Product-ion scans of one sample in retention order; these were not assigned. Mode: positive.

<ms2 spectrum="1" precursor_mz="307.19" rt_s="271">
<mz_values>307.1882 289.1795 271.1688 261.1846 243.1743 193.1222 191.1062 179.1068 163.1118 149.0958 125.0963 123.0805 109.0651 107.0859</mz_values>
<intensity_values>999 823 525 182 174 242 157 166 174 176 181 153 153 198</intensity_values>
</ms2>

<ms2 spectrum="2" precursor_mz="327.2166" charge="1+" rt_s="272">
<mz_values>291.1952 273.1855 263.2007 245.1898 193.1223 189.1120 165.0910 159.0804 139.1117 133.1012 125.0963 121.1014 109.1014 107.0859</mz_values>
<intensity_values>919 265 349 266 999 250 268 479 537 307 927 461 488 479</intensity_values>
</ms2>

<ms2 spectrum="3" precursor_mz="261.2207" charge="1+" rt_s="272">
<mz_values>261.2208 243.2104 173.1324 163.1117 161.1325 149.1323 149.0962 149.0234 147.1167 145.1012 135.1170 133.1013 131.0855 121.1014</mz_values>
<intensity_values>999 485 130 182 266 114 364 193 182 161 191 197 118 260</intensity_values>
</ms2>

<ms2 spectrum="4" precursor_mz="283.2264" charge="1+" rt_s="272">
<mz_values>265.2161 265.1804 247.2052 149.1321 149.0957 147.1169 139.1118 135.1168 133.1013 125.0961 123.1169 121.1014 109.1016 107.0858</mz_values>
<intensity_values>794 323 598 364 330 382 392 492 683 648 454 983 999 754</intensity_values>
</ms2>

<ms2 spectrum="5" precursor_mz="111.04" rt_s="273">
<mz_values>102.9561</mz_values>
<intensity_values>999</intensity_values>
</ms2>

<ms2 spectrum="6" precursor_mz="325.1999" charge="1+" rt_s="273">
<mz_values>289.1796 233.1900 215.1789 179.1065 173.1171 165.0910 151.0752 137.0961 135.1167 123.0805 121.1013 119.0857 109.1015 107.0859</mz_values>
<intensity_values>430 250 339 515 276 412 999 372 361 300 319 260 413 272</intensity_values>
</ms2>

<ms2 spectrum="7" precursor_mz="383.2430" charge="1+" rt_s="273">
<mz_values>383.2432 291.1949 273.1848 245.1897 193.1222 179.1068 175.1117 151.1115 147.1166 131.0854 125.0961 123.0807 109.1014 107.0859</mz_values>
<intensity_values>450 948 395 956 999 763 481 804 297 270 367 457 514 321</intensity_values>
</ms2>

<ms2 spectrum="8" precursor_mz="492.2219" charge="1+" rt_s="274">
<mz_values>371.1874 207.0656 193.0860 163.0754 149.0597 149.0234 117.0912 105.0338</mz_values>
<intensity_values>52 22 141 176 999 86 91 150</intensity_values>
</ms2>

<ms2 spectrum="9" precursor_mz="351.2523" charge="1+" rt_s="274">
<mz_values>351.2537 277.2157 259.2054 161.1323 151.1116 149.1324 147.1167 135.1168 133.1013 121.1013 119.0857 109.1015 107.0859 105.0702</mz_values>
<intensity_values>738 699 811 999 468 482 739 481 632 468 815 578 655 568</intensity_values>
</ms2>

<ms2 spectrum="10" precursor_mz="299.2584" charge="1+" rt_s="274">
<mz_values>245.2262 161.1323 149.1326 147.1165 135.1168 133.1013 125.0962 123.1168 121.1013 119.0856 111.1170 109.1014 107.0859 107.0495</mz_values>
<intensity_values>786 521 533 660 584 863 672 500 638 481 749 999 615 414</intensity_values>
</ms2>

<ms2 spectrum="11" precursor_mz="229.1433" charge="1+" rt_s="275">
<mz_values>229.1431 173.1171 155.1064 137.0963 119.0856 113.0603 111.0809 109.1015</mz_values>
<intensity_values>388 216 173 59 78 21 42 999</intensity_values>
</ms2>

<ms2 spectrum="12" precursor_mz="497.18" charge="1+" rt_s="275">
<mz_values>497.1775 381.0940 375.1404 291.1950 277.0679 233.0782 137.0959 133.1014 129.0522 125.0961 116.0903 115.0868 109.1015 107.0858</mz_values>
<intensity_values>999 205 41 15 75 251 5 5 40 12 25 67 11 8</intensity_values>
</ms2>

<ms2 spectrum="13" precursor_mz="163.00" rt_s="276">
<mz_values>139.9820 116.9663 105.0338</mz_values>
<intensity_values>999 297 672</intensity_values>
</ms2>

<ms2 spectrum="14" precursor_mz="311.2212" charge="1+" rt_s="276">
<mz_values>293.2104 275.2001 247.2052 229.1950 163.1115 151.1117 149.0961 133.1012 125.0961 123.0806 121.1013 109.1014 107.0857 107.0496</mz_values>
<intensity_values>999 803 300 222 251 267 270 248 294 223 307 420 410 220</intensity_values>
</ms2>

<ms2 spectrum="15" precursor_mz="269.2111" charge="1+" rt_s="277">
<mz_values>251.2004 233.1895 215.1794 159.1173 149.1325 141.1273 135.1166 135.0805 133.1010 123.1168 121.1014 121.0649 109.1014 107.0858</mz_values>
<intensity_values>557 357 320 256 205 999 247 500 201 312 406 183 205 376</intensity_values>
</ms2>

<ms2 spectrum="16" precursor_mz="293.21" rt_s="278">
<mz_values>293.2102 275.2005 247.2054 223.1327 163.1114 151.1116 149.0960 147.1167 137.0960 133.1011 131.0855 121.1012 119.0857 107.0858</mz_values>
<intensity_values>927 810 242 260 417 999 626 286 333 337 261 309 321 413</intensity_values>
</ms2>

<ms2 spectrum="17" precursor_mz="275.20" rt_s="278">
<mz_values>275.2001 257.1900 229.1948 159.1170 149.0962 147.1168 145.1010 133.1010 131.0854 121.1014 119.0858 109.1014 107.0857 105.0701</mz_values>
<intensity_values>999 242 204 144 156 297 211 333 142 139 262 124 164 301</intensity_values>
</ms2>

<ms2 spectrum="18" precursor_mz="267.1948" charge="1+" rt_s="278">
<mz_values>267.1960 249.1855 221.1900 153.0911 151.1117 147.1168 141.0911 137.0958 133.1013 125.0962 121.1009 119.0859 109.1013 107.0860</mz_values>
<intensity_values>125 180 114 124 122 141 383 110 177 999 129 109 179 452</intensity_values>
</ms2>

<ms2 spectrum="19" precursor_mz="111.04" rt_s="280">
<mz_values>102.9565</mz_values>
<intensity_values>999</intensity_values>
</ms2>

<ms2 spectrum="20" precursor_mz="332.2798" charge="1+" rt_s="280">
<mz_values>279.2314 261.2209 173.1322 173.1170 155.1066 149.1325 137.1324 135.1167 127.1118 125.0961 123.1170 121.1013 109.1014 107.0858</mz_values>
<intensity_values>999 333 158 301 209 197 243 376 174 208 340 283 605 221</intensity_values>
</ms2>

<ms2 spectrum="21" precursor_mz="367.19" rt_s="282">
<mz_values>293.2107 275.2003 237.0522 199.0003 180.9895 177.1273 163.1113 162.9789 152.9946 151.1117 134.9839 125.0963 109.1014 107.0858</mz_values>
<intensity_values>122 91 47 47 999 32 31 175 133 39 35 47 33 26</intensity_values>
</ms2>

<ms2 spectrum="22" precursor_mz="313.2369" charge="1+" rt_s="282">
<mz_values>295.2264 277.2159 259.2052 165.1272 151.1116 147.1167 135.1168 133.1012 125.0962 121.1014 119.0856 113.0963 109.1014 107.0857</mz_values>
<intensity_values>999 794 84 229 144 78 60 141 114 86 63 117 124 106</intensity_values>
</ms2>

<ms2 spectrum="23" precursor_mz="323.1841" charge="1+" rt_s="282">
<mz_values>323.1819 305.2105 287.1636 277.2159 259.1692 221.1174 207.1374 179.0701 167.1430 153.0910 133.1012 125.0962 119.0859 107.0858</mz_values>
<intensity_values>999 431 674 631 691 660 460 393 662 543 411 420 383 485</intensity_values>
</ms2>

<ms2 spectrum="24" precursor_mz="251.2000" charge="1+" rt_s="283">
<mz_values>251.2004 233.1898 215.1788 205.1945 195.1012 193.1222 149.1329 147.1167 135.1168 133.1012 123.1169 121.1014 109.1013 107.0858</mz_values>
<intensity_values>695 703 719 390 702 350 366 405 765 477 478 999 730 672</intensity_values>
</ms2>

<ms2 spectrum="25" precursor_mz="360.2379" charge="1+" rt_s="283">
<mz_values>227.1271 189.1118 180.0732 171.1015 163.1114 163.0751 155.1066 151.1115 137.0961 133.1012 125.0963 119.0855 109.1014 105.0339</mz_values>
<intensity_values>316 999 176 397 262 223 581 171 421 174 508 210 451 199</intensity_values>
</ms2>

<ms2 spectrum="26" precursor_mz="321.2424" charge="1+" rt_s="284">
<mz_values>321.2420 303.2310 261.2210 237.1482 205.1586 177.1274 165.1273 135.1168 133.1014 119.0857 109.1013 109.0651 107.0857 105.0701</mz_values>
<intensity_values>658 622 730 251 182 145 999 148 139 185 178 212 229 146</intensity_values>
</ms2>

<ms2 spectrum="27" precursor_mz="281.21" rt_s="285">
<mz_values>281.2105 263.2003 217.1584 165.1274 151.1116 147.1166 137.0960 135.1167 127.1118 125.0961 121.1013 119.0856 109.1014 107.0857</mz_values>
<intensity_values>959 999 98 121 674 123 276 103 137 105 106 107 200 141</intensity_values>
</ms2>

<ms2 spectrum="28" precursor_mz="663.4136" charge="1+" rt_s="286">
<mz_values>663.4174 387.2043 369.1945 351.1814 335.2186 333.1726 269.1055 261.1003 247.0849 243.0900 231.0902 229.0745 213.0794 211.0638</mz_values>
<intensity_values>108 72 999 677 107 124 81 53 247 110 95 524 135 52</intensity_values>
</ms2>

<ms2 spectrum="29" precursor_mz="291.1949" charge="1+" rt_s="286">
<mz_values>291.1948 273.1846 245.1896 207.1379 189.1270 179.1065 173.0960 171.1164 165.0907 163.1117 145.1009 137.0960 109.1014 107.0494</mz_values>
<intensity_values>999 417 538 803 244 219 192 179 199 389 191 457 318 200</intensity_values>
</ms2>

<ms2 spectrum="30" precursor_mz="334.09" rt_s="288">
<mz_values>327.0532 285.0640 267.0535 215.0223 197.0119 179.0012 151.0650 150.0629 149.0596 106.0370 105.0337</mz_values>
<intensity_values>39 41 163 70 239 64 131 213 999 42 937</intensity_values>
</ms2>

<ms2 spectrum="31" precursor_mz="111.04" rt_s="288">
<mz_values>100.1124</mz_values>
<intensity_values>999</intensity_values>
</ms2>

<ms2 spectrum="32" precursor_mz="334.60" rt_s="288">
<mz_values>327.0531 285.0639 268.0571 267.0534 215.0224 198.0150 197.0118 179.0012 151.0649 150.0629 149.0596 106.0370 105.0338</mz_values>
<intensity_values>30 42 30 162 79 24 250 79 105 258 990 112 999</intensity_values>
</ms2>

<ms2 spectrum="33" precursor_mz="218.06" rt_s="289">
<mz_values>215.0224 197.0119 179.0012 106.0371 105.0338</mz_values>
<intensity_values>168 494 111 34 999</intensity_values>
</ms2>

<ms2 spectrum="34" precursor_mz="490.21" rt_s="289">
<mz_values>476.1090 475.1056 389.0892 371.0794 345.0638 334.0955 327.0532 285.0654 273.0771 267.0534 197.0119 195.0486 149.0595 105.0337</mz_values>
<intensity_values>78 738 38 280 46 792 37 41 59 128 98 46 999 836</intensity_values>
</ms2>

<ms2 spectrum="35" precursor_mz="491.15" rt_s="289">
<mz_values>476.1087 475.1054 389.0901 372.0826 371.0795 345.0641 334.0954 273.0774 267.0534 197.0118 150.0628 149.0595 106.0370 105.0337</mz_values>
<intensity_values>149 764 38 41 280 50 610 49 123 101 65 999 46 813</intensity_values>
</ms2>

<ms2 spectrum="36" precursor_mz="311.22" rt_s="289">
<mz_values>293.2106 275.2003 247.2056 155.1064 151.1116 141.0909 137.0959 133.1010 125.0960 123.0805 121.1013 119.0857 109.1014 107.0859</mz_values>
<intensity_values>735 404 170 260 292 345 999 209 206 200 165 169 290 181</intensity_values>
</ms2>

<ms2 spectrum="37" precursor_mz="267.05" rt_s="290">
<mz_values>267.0532 249.1844 226.9840 225.1282 215.0224 214.9870 197.0119 179.0011 164.9957 160.9904 155.0701 153.9922 133.1010 105.0338</mz_values>
<intensity_values>104 42 47 49 367 61 999 214 37 37 80 33 38 171</intensity_values>
</ms2>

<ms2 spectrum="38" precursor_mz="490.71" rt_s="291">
<mz_values>476.1088 475.1055 389.0906 371.0795 345.0643 334.0954 273.0769 267.0534 215.0224 197.0118 150.0628 149.0595 106.0371 105.0337</mz_values>
<intensity_values>119 785 46 295 45 676 62 133 36 99 50 999 38 859</intensity_values>
</ms2>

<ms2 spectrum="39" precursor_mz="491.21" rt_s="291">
<mz_values>476.1089 475.1055 389.0897 371.0794 345.0638 334.0954 327.0533 273.0772 267.0534 197.0119 150.0629 149.0595 106.0370 105.0337</mz_values>
<intensity_values>125 779 37 280 52 619 39 58 120 104 59 999 41 819</intensity_values>
</ms2>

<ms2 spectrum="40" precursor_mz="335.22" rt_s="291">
<mz_values>335.2186 285.0644 268.0567 267.0534 215.0224 198.0152 197.0118 179.0011 152.0673 151.0652 150.0629 149.0596 106.0371 105.0338</mz_values>
<intensity_values>295 35 70 116 109 82 257 56 45 126 411 873 313 999</intensity_values>
</ms2>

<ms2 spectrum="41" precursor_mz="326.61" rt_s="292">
<mz_values>312.0772 311.0758 303.0708 251.0767 225.0605 207.0497 150.0630 149.0596 109.1016 106.0371 105.0338</mz_values>
<intensity_values>22 57 55 21 21 32 103 999 20 58 728</intensity_values>
</ms2>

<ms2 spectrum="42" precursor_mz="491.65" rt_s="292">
<mz_values>476.1090 475.1057 372.0830 371.0796 345.0641 335.0981 334.0955 273.0770 267.0535 197.0119 150.0629 149.0596 106.0371 105.0338</mz_values>
<intensity_values>260 699 65 266 51 45 455 45 121 108 115 999 74 849</intensity_values>
</ms2>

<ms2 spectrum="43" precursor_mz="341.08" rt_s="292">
<mz_values>282.0297 281.0305 263.0198 237.0043 218.9941 211.9873 210.9890 180.9783 150.0630 149.0596 148.9884 107.0857 106.0372 105.0338</mz_values>
<intensity_values>29 259 131 168 63 24 67 25 24 876 81 23 24 999</intensity_values>
</ms2>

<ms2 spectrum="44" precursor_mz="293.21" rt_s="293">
<mz_values>293.2105 275.2000 247.2055 177.1272 163.1115 159.1167 151.1116 149.0961 137.0959 133.1010 121.1012 119.0856 109.1014 107.0858</mz_values>
<intensity_values>326 137 60 137 82 64 999 74 80 68 59 68 63 64</intensity_values>
</ms2>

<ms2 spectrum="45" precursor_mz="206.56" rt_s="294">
<mz_values>198.0158 197.0119 179.0014 106.0371 105.0338</mz_values>
<intensity_values>27 543 132 37 999</intensity_values>
</ms2>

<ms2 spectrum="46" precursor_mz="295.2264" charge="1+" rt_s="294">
<mz_values>277.2154 249.2209 231.2103 193.1221 161.1321 141.1272 135.1166 133.1012 125.0961 123.1169 121.1013 119.0856 109.1013 107.0858</mz_values>
<intensity_values>877 999 489 267 348 905 261 432 272 279 287 460 342 319</intensity_values>
</ms2>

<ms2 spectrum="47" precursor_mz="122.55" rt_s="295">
<mz_values>116.9662 105.0336 100.0247</mz_values>
<intensity_values>787 686 999</intensity_values>
</ms2>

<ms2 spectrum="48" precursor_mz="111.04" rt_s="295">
<mz_values>111.0919 111.0806 111.0442</mz_values>
<intensity_values>173 999 338</intensity_values>
</ms2>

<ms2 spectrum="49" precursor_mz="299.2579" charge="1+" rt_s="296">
<mz_values>263.2365 245.2261 161.1323 155.1429 147.1166 141.1272 137.1325 133.1011 123.1169 121.1013 119.0856 111.1171 109.1014 107.0857</mz_values>
<intensity_values>367 709 485 703 499 677 366 626 849 473 441 585 999 460</intensity_values>
</ms2>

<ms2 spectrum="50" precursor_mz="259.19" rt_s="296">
<mz_values>189.1119 171.1013 153.0907 143.1065 139.1117 135.0804 125.0961 117.0912 111.0806 107.0858</mz_values>
<intensity_values>618 170 110 149 24 96 999 39 26 188</intensity_values>
</ms2>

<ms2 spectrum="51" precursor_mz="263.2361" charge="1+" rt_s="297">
<mz_values>263.2365 245.2260 175.1478 161.1323 149.1323 147.1165 135.1168 133.1011 123.1168 121.1012 119.0856 109.1014 107.0858 105.0701</mz_values>
<intensity_values>964 999 219 305 258 298 236 379 303 301 260 600 209 188</intensity_values>
</ms2>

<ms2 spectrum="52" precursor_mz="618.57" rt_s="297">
<mz_values>303.3078 302.3047 286.3009 285.2975 284.2942 266.2836 254.2836 240.2681 109.1014</mz_values>
<intensity_values>22 445 30 59 999 103 76 28 39</intensity_values>
</ms2>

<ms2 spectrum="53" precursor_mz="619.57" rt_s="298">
<mz_values>361.2332 303.3081 302.3047 285.2975 284.2942 267.2874 266.2834 255.2873 254.2842 241.2710 240.2682 123.1169 109.1014</mz_values>
<intensity_values>21 415 466 971 999 80 104 69 66 28 23 37 59</intensity_values>
</ms2>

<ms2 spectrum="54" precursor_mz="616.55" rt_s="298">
<mz_values>302.3047 284.2943 266.2837 254.2837 240.2683 123.1169 109.1013</mz_values>
<intensity_values>363 999 108 82 30 21 40</intensity_values>
</ms2>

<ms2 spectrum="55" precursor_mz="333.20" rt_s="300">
<mz_values>333.2030 280.2351 150.0629 149.0596 136.1199 128.1152 127.1116 123.1168 122.1048 121.1015 109.1015 107.0861 106.0371 105.0338</mz_values>
<intensity_values>999 24 894 973 20 21 38 24 26 25 37 22 75 143</intensity_values>
</ms2>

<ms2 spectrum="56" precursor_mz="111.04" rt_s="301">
<mz_values>106.0152</mz_values>
<intensity_values>999</intensity_values>
</ms2>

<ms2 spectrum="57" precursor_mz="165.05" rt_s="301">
<mz_values>147.1169 147.0441 141.9782 137.0960 121.0285 119.0855 118.9631 109.1015</mz_values>
<intensity_values>55 24 209 26 999 41 26 20</intensity_values>
</ms2>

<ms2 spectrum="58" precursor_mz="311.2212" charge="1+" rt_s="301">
<mz_values>293.2104 275.2001 247.2055 181.1218 167.1064 163.1116 151.1112 149.0959 142.9381 133.1013 125.0960 121.1014 109.1014 107.0858</mz_values>
<intensity_values>999 248 136 85 170 113 133 98 104 83 245 85 168 92</intensity_values>
</ms2>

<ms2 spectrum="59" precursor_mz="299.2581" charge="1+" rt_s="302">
<mz_values>245.2260 175.1478 161.1322 155.1428 147.1166 141.1272 137.1324 133.1011 123.1169 121.1012 119.0856 111.1170 109.1014 107.0857</mz_values>
<intensity_values>615 309 423 901 428 954 397 519 844 408 350 475 999 439</intensity_values>
</ms2>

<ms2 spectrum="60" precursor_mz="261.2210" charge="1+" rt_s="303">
<mz_values>261.2207 243.2103 173.1322 163.1479 161.1322 159.1164 149.1323 147.1167 145.1011 135.1167 133.1011 131.0855 121.1012 107.0857</mz_values>
<intensity_values>999 543 186 279 165 151 332 158 175 399 174 187 459 485</intensity_values>
</ms2>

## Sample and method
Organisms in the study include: Homo sapiens, Felis catus
Acquired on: qExactive
Preparation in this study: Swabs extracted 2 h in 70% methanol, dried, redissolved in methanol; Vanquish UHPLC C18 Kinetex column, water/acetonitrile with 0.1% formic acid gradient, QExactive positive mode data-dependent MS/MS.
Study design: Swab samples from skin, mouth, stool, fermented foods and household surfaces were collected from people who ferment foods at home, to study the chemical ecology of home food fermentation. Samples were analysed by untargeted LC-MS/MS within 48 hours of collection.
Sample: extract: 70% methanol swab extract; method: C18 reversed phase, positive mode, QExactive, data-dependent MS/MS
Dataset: Fermentation Festival Samples GNPS
